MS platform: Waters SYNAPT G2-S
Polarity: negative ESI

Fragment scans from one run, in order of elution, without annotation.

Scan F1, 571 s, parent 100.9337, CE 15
[m=89.3385 h=21 | m=100.9335 h=100]

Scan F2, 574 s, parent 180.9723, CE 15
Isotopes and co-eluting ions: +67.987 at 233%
[m=99.9264 h=31 | m=109.8993 h=41 | m=116.9265 h=29 | m=119.0503 h=100]

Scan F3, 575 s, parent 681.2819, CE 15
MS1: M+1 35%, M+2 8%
[m=104.9540 h=44 | m=112.9850 h=100 | m=138.9083 h=39 | m=146.9376 h=82 | m=190.9270 h=82 | m=206.8963 h=41 | m=211.1334 h=42 | m=238.8386 h=39 | m=256.7969 h=42 | m=257.2100 h=70 | m=258.0315 h=36 | m=310.1526 h=55 | m=326.8970 h=42 | m=326.9761 h=42 | m=370.8141 h=73 | m=388.2018 h=45 | m=395.2502 h=59 | m=400.8069 h=36 | m=432.7728 h=36 | m=532.2882 h=45 | m=624.5867 h=61 | m=637.3058 h=39]

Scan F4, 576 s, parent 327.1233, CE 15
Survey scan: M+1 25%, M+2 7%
[m=68.9433 h=7 | m=84.9385 h=13 | m=99.9264 h=24 | m=100.9340 h=13 | m=116.9288 h=100 | m=117.9290 h=11 | m=196.1826 h=5 | m=197.1896 h=12 | m=213.1898 h=10 | m=214.1888 h=6 | m=244.8528 h=5 | m=265.1253 h=13 | m=271.2270 h=5 | m=283.1263 h=8 | m=283.1371 h=15 | m=284.1401 h=8 | m=299.2557 h=23 | m=300.2588 h=11 | m=309.1158 h=5 | m=309.7740 h=5 | m=311.0992 h=5 | m=327.1231 h=77]

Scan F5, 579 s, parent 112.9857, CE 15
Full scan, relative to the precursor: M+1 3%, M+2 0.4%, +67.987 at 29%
[m=63.1999 h=8 | m=65.4211 h=13 | m=83.9298 h=12 | m=99.9259 h=100 | m=100.1263 h=11]

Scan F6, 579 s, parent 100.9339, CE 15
[m=82.7801 h=100 | m=100.9320 h=70]

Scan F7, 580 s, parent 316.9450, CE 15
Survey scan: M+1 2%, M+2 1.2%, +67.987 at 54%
[m=86.0844 h=86 | m=89.0237 h=75 | m=116.0237 h=36 | m=116.9274 h=38 | m=116.9319 h=24 | m=196.9064 h=31 | m=200.8528 h=39 | m=206.8928 h=33 | m=220.8443 h=31 | m=223.0163 h=29 | m=248.0440 h=100 | m=261.0765 h=41 | m=272.7857 h=75]

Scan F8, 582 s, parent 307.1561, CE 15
[m=96.9555 h=6 | m=96.9610 h=6 | m=98.0375 h=3 | m=115.9222 h=11 | m=116.9282 h=20 | m=132.9064 h=6 | m=149.0948 h=3 | m=154.8862 h=3 | m=155.9456 h=6 | m=183.0136 h=24 | m=199.1705 h=100 | m=199.8490 h=7 | m=200.1722 h=11 | m=202.7660 h=7 | m=205.1588 h=4 | m=209.0269 h=4 | m=223.0448 h=6 | m=238.8337 h=29 | m=239.8366 h=4 | m=241.1188 h=6 | m=266.1404 h=4 | m=292.3196 h=3]

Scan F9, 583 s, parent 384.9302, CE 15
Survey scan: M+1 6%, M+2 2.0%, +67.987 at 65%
[m=99.9260 h=28 | m=100.9234 h=23 | m=112.9828 h=10 | m=112.9872 h=53 | m=116.9250 h=28 | m=136.8915 h=18 | m=136.9094 h=18 | m=136.9158 h=54 | m=144.9587 h=28 | m=146.9203 h=25 | m=183.0102 h=20 | m=190.2390 h=29 | m=199.8511 h=18 | m=206.8961 h=100 | m=213.1395 h=39 | m=216.9698 h=23 | m=272.7863 h=17 | m=339.1913 h=67 | m=340.2000 h=56 | m=345.1289 h=21 | m=373.6788 h=21]

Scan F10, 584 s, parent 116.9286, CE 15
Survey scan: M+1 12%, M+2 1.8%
[m=52.9657 h=10 | m=58.0623 h=13 | m=64.9974 h=20 | m=76.0151 h=14 | m=99.9240 h=61 | m=99.9284 h=44 | m=100.0170 h=10 | m=100.0225 h=20 | m=100.1221 h=10 | m=101.9240 h=13 | m=101.9321 h=28 | m=106.1144 h=12 | m=116.9298 h=100]

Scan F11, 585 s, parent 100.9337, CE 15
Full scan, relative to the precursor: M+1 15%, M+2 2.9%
[m=64.8055 h=28 | m=100.9343 h=100]

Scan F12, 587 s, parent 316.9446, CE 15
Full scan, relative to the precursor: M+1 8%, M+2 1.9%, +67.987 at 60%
[m=99.9249 h=63 | m=109.0398 h=16 | m=112.9873 h=21 | m=112.9999 h=56 | m=116.9290 h=100 | m=161.9060 h=37 | m=166.0139 h=17 | m=194.8418 h=16 | m=207.0084 h=28 | m=214.0701 h=26 | m=214.9146 h=31 | m=228.9806 h=20 | m=251.1256 h=16 | m=272.7857 h=30 | m=282.7356 h=18 | m=292.9431 h=25 | m=300.1630 h=35]

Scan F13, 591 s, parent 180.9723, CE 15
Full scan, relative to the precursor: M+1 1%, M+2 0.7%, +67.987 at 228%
[m=89.8869 h=67 | m=108.0404 h=70 | m=116.9254 h=100 | m=116.9367 h=78]

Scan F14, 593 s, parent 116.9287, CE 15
[m=68.9926 h=23 | m=81.0493 h=8 | m=88.0025 h=12 | m=94.0362 h=18 | m=98.0550 h=9 | m=99.9256 h=100 | m=100.9273 h=23 | m=101.9257 h=25 | m=108.0241 h=8 | m=109.9279 h=14 | m=116.9273 h=31 | m=116.9318 h=11]

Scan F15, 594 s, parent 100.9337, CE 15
[m=56.5002 h=22 | m=100.9342 h=100]

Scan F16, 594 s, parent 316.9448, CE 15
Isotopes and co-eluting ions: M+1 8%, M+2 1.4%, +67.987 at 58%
[m=112.9848 h=64 | m=112.9894 h=16 | m=116.9278 h=100 | m=117.0550 h=19 | m=138.9081 h=10 | m=172.1967 h=12 | m=183.0109 h=9 | m=190.0369 h=17 | m=195.1362 h=13 | m=199.8489 h=14 | m=208.9629 h=14]

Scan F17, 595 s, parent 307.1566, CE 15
[m=96.9579 h=17 | m=99.9273 h=49 | m=102.9577 h=32 | m=115.9198 h=100 | m=139.0400 h=28 | m=173.0283 h=22 | m=173.0745 h=18 | m=178.9504 h=17 | m=183.0082 h=16 | m=185.9615 h=30 | m=195.0086 h=18 | m=199.1735 h=93 | m=200.1683 h=38 | m=200.1761 h=83 | m=209.0270 h=36 | m=238.8359 h=70 | m=238.8454 h=22 | m=239.8340 h=22 | m=250.2632 h=23 | m=292.7627 h=14]

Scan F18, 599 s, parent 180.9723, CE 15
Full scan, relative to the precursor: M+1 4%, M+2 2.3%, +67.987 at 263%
[m=101.9273 h=100 | m=158.0443 h=56]

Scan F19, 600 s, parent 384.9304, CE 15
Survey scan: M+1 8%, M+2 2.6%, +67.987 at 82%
[m=98.9387 h=27 | m=108.9877 h=17 | m=112.9855 h=100 | m=115.9219 h=26 | m=116.9265 h=17 | m=138.9106 h=19 | m=140.9147 h=49 | m=180.8988 h=20 | m=180.9744 h=34 | m=195.9532 h=20 | m=197.0256 h=21 | m=206.8953 h=28 | m=225.8656 h=21 | m=231.9359 h=45 | m=273.1103 h=45 | m=282.9953 h=17 | m=311.1083 h=17 | m=339.1895 h=19 | m=340.2075 h=37 | m=343.1579 h=30 | m=358.1774 h=59 | m=366.7115 h=20]

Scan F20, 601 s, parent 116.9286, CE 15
[m=62.9416 h=10 | m=65.9815 h=32 | m=79.1029 h=10 | m=95.9661 h=9 | m=99.9224 h=9 | m=99.9268 h=28 | m=100.9260 h=12 | m=105.0648 h=10 | m=113.1262 h=14 | m=116.9282 h=100]

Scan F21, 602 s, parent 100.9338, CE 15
[m=100.9265 h=93 | m=100.9346 h=100]

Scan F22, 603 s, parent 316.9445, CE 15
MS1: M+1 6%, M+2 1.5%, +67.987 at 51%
[m=99.9243 h=51 | m=112.9868 h=100 | m=116.9254 h=21 | m=145.0264 h=24 | m=149.0345 h=30 | m=169.0652 h=30 | m=189.1466 h=21 | m=206.8922 h=31 | m=261.1100 h=25]

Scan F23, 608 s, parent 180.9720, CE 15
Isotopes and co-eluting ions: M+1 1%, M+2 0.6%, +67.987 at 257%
[m=99.9242 h=100]

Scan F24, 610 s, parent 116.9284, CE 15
[m=99.9256 h=100 | m=103.3549 h=10 | m=116.9312 h=53]

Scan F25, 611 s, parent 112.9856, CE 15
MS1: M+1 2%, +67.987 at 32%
[m=99.9262 h=100]

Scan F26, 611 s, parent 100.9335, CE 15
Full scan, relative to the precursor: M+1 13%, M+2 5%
[m=84.9317 h=43 | m=100.9330 h=100]

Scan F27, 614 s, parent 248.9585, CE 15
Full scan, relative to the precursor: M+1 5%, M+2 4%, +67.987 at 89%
[m=116.9252 h=22 | m=116.9292 h=62 | m=121.0288 h=54 | m=192.0769 h=58 | m=196.0838 h=100 | m=205.1567 h=46 | m=234.1154 h=38]

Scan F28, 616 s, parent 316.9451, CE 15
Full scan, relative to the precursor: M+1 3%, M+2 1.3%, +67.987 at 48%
[m=111.0102 h=67 | m=116.9297 h=50 | m=232.9895 h=100 | m=268.7789 h=53]

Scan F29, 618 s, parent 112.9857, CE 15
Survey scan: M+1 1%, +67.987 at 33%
[m=97.9346 h=52 | m=97.9595 h=37 | m=99.9248 h=100 | m=99.9304 h=65 | m=99.9657 h=43 | m=100.0203 h=39]

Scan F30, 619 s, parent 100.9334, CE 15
[m=95.2561 h=100]

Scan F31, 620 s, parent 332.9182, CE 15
[m=96.9606 h=27 | m=112.9865 h=16 | m=140.8798 h=7 | m=212.0469 h=14 | m=225.9973 h=7 | m=252.8152 h=17 | m=257.0667 h=9 | m=262.2067 h=14 | m=265.0443 h=23 | m=265.1458 h=100 | m=266.1555 h=7 | m=267.1380 h=22]

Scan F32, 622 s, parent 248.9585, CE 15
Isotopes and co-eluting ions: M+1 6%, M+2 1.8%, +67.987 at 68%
[m=99.9286 h=100 | m=101.1257 h=46 | m=113.9298 h=61 | m=159.9701 h=57]

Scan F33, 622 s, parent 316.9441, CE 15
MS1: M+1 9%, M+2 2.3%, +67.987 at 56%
[m=84.0462 h=40 | m=112.9871 h=74 | m=114.9339 h=45 | m=116.9269 h=100 | m=116.9339 h=95 | m=138.9121 h=36 | m=181.0445 h=36 | m=191.1049 h=55 | m=208.0729 h=36]

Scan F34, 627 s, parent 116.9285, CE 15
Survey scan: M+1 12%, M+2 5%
[m=99.9263 h=62 | m=116.9284 h=100]

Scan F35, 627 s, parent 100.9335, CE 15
[m=84.9295 h=100 | m=100.9322 h=52]

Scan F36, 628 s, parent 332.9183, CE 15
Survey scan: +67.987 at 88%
[m=81.0190 h=6 | m=96.9601 h=23 | m=112.9862 h=12 | m=156.0097 h=9 | m=158.0236 h=13 | m=199.1360 h=12 | m=265.0464 h=21 | m=265.1462 h=100 | m=266.1480 h=24 | m=267.1423 h=12 | m=269.9893 h=6 | m=298.0903 h=18]

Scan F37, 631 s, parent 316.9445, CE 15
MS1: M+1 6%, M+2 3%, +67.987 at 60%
[m=112.9854 h=100 | m=117.9254 h=20 | m=134.8945 h=31 | m=165.0866 h=32 | m=191.1446 h=33 | m=212.0102 h=27 | m=249.0386 h=24]

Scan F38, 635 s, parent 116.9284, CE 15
[m=64.9625 h=22 | m=83.9302 h=15 | m=99.9254 h=100 | m=116.9279 h=33]

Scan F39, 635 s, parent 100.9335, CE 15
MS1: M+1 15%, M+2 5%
[m=99.9259 h=100]

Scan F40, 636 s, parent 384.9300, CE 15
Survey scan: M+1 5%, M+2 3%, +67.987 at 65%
[m=94.0302 h=96 | m=110.9253 h=64 | m=112.9848 h=89 | m=113.9255 h=70 | m=161.9057 h=47 | m=216.8528 h=51 | m=273.7837 h=51 | m=279.0014 h=49 | m=343.0993 h=100]

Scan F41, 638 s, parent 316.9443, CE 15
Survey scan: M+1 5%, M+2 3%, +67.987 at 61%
[m=99.9277 h=25 | m=112.9866 h=40 | m=121.0275 h=62 | m=123.0548 h=43 | m=131.8725 h=100 | m=134.8940 h=29 | m=149.0559 h=28 | m=173.0038 h=38 | m=229.0689 h=22 | m=230.0855 h=35]

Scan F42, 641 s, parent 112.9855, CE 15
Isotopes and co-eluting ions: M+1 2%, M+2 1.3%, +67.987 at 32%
[m=68.0926 h=9 | m=72.1037 h=9 | m=74.0515 h=12 | m=79.0369 h=8 | m=99.9260 h=100]

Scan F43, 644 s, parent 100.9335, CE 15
[m=100.9335 h=100]

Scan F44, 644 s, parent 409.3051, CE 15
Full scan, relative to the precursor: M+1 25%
[m=99.9263 h=4 | m=136.8874 h=4 | m=150.9171 h=5 | m=164.1262 h=5 | m=184.0074 h=4 | m=208.8971 h=6 | m=291.1751 h=7 | m=306.9957 h=3 | m=324.2045 h=4 | m=335.2327 h=18 | m=340.3361 h=8 | m=341.1872 h=4 | m=348.2097 h=4 | m=352.1860 h=6 | m=365.2048 h=4 | m=367.1861 h=4 | m=367.1961 h=8 | m=368.1935 h=7 | m=391.9884 h=4 | m=393.2711 h=5 | m=393.2794 h=8 | m=409.3067 h=100]

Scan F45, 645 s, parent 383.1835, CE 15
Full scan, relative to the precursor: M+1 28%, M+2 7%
[m=98.0320 h=5 | m=99.9242 h=13 | m=112.9857 h=14 | m=116.9275 h=60 | m=117.9274 h=9 | m=131.0526 h=8 | m=167.1015 h=8 | m=195.1916 h=5 | m=195.9920 h=8 | m=266.7484 h=10 | m=293.1526 h=5 | m=298.1471 h=5 | m=321.1945 h=14 | m=325.3698 h=5 | m=336.7598 h=7 | m=339.2011 h=15 | m=340.1995 h=6 | m=354.0472 h=5 | m=365.1697 h=5 | m=365.1779 h=7 | m=380.0255 h=6 | m=383.1829 h=100]

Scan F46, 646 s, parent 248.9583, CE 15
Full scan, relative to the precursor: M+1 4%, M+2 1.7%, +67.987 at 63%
[m=182.0352 h=74 | m=205.1190 h=91 | m=219.1724 h=100 | m=238.1717 h=100]

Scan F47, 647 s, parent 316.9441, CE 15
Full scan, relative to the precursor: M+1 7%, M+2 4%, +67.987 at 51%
[m=112.9871 h=100 | m=114.9349 h=65 | m=142.0056 h=38 | m=179.0321 h=45 | m=197.8549 h=55 | m=205.1184 h=85 | m=208.0948 h=95]

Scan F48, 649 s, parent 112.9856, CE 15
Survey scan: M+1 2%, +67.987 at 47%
[m=86.0785 h=41 | m=93.1144 h=59 | m=97.9313 h=100 | m=99.9262 h=100 | m=110.0999 h=30]

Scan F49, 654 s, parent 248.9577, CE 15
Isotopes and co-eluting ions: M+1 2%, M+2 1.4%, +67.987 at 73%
[m=55.9195 h=96 | m=56.0219 h=37 | m=66.0615 h=37 | m=98.1299 h=65 | m=106.0748 h=73 | m=108.0240 h=33 | m=109.8896 h=37 | m=112.9844 h=52 | m=116.0971 h=37 | m=129.1348 h=67 | m=154.9413 h=35 | m=166.0963 h=98 | m=174.0675 h=35 | m=180.0276 h=50 | m=181.0733 h=100 | m=185.9821 h=31 | m=188.7789 h=37 | m=188.8749 h=88 | m=205.9019 h=38 | m=207.1208 h=38 | m=232.9353 h=60 | m=241.8950 h=40]

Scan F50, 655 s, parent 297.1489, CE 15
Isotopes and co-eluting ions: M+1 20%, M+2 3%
[m=79.9591 h=7 | m=119.0496 h=11 | m=138.0209 h=4 | m=171.0044 h=3 | m=183.0107 h=100 | m=184.0131 h=20 | m=185.0091 h=3 | m=197.0280 h=8 | m=240.0742 h=3 | m=297.1485 h=84]

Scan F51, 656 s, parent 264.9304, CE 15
[m=96.9584 h=100 | m=99.9250 h=17 | m=100.9338 h=46 | m=115.0418 h=30 | m=116.9294 h=39 | m=163.9557 h=33 | m=165.0360 h=25 | m=186.0453 h=31 | m=195.0751 h=21 | m=205.9364 h=19 | m=230.9574 h=23 | m=248.0517 h=22 | m=252.9621 h=17]

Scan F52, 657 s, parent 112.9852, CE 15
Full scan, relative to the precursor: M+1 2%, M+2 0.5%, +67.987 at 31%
[m=65.9201 h=100 | m=81.0699 h=49 | m=82.9256 h=71 | m=94.0808 h=64 | m=99.9255 h=80 | m=101.9246 h=80 | m=110.8944 h=33 | m=110.9092 h=56]

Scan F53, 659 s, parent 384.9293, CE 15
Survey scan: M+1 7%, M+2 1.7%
[m=69.9518 h=42 | m=112.9827 h=30 | m=116.9269 h=55 | m=117.9313 h=47 | m=167.0324 h=53 | m=183.0112 h=30 | m=184.9487 h=28 | m=193.9895 h=30 | m=200.8490 h=70 | m=206.8954 h=100 | m=232.0983 h=53 | m=304.9565 h=47 | m=339.1896 h=28 | m=340.1629 h=57 | m=352.9411 h=28]

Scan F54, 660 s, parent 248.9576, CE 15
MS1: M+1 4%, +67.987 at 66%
[m=60.0917 h=75 | m=68.0812 h=38 | m=75.8899 h=31 | m=83.0670 h=38 | m=86.0950 h=75 | m=88.0902 h=37 | m=112.9854 h=37 | m=114.9332 h=63 | m=121.8407 h=31 | m=125.9243 h=73 | m=135.8508 h=46 | m=147.0694 h=50 | m=167.9242 h=100 | m=174.8557 h=48 | m=177.8051 h=46 | m=203.1857 h=37 | m=213.8895 h=50 | m=223.7791 h=65 | m=228.1925 h=40 | m=234.1068 h=40 | m=238.9630 h=48 | m=244.9221 h=31]

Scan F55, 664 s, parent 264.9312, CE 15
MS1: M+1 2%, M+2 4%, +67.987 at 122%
[m=96.9605 h=100 | m=99.9254 h=28 | m=115.0305 h=25 | m=125.9292 h=16 | m=164.0321 h=17 | m=165.9772 h=47 | m=184.0353 h=25 | m=199.8514 h=22 | m=205.9344 h=24 | m=206.9311 h=17 | m=210.7743 h=22]

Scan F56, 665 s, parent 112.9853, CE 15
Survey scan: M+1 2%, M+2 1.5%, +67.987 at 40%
[m=55.9753 h=34 | m=82.9010 h=78 | m=97.9311 h=62 | m=99.9255 h=100]

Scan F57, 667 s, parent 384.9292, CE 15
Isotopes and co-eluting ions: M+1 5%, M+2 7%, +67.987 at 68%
[m=101.0613 h=33 | m=112.9868 h=100 | m=116.9293 h=54 | m=138.9102 h=42 | m=149.9341 h=30 | m=183.0142 h=44 | m=256.1527 h=32 | m=270.1158 h=48 | m=274.8835 h=30 | m=317.8137 h=54 | m=339.1921 h=48 | m=340.1659 h=54]

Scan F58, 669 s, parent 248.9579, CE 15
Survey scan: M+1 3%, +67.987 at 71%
[m=51.0656 h=30 | m=69.0144 h=40 | m=69.9237 h=66 | m=75.9700 h=94 | m=83.9783 h=34 | m=87.0252 h=43 | m=99.9240 h=100 | m=103.0178 h=34 | m=122.9382 h=34 | m=128.0268 h=62 | m=139.1795 h=38 | m=145.8305 h=55 | m=197.0188 h=38 | m=219.2540 h=38 | m=227.9964 h=72 | m=232.2575 h=83]

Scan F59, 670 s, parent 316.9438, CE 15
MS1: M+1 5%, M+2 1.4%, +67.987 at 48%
[m=120.9859 h=56 | m=134.8941 h=100 | m=158.0354 h=63 | m=270.0026 h=52]

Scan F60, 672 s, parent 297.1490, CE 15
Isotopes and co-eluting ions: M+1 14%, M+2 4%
[m=119.0506 h=11 | m=183.0116 h=100 | m=184.0132 h=7 | m=184.0208 h=14 | m=217.2091 h=3 | m=233.2502 h=4 | m=297.1480 h=90]
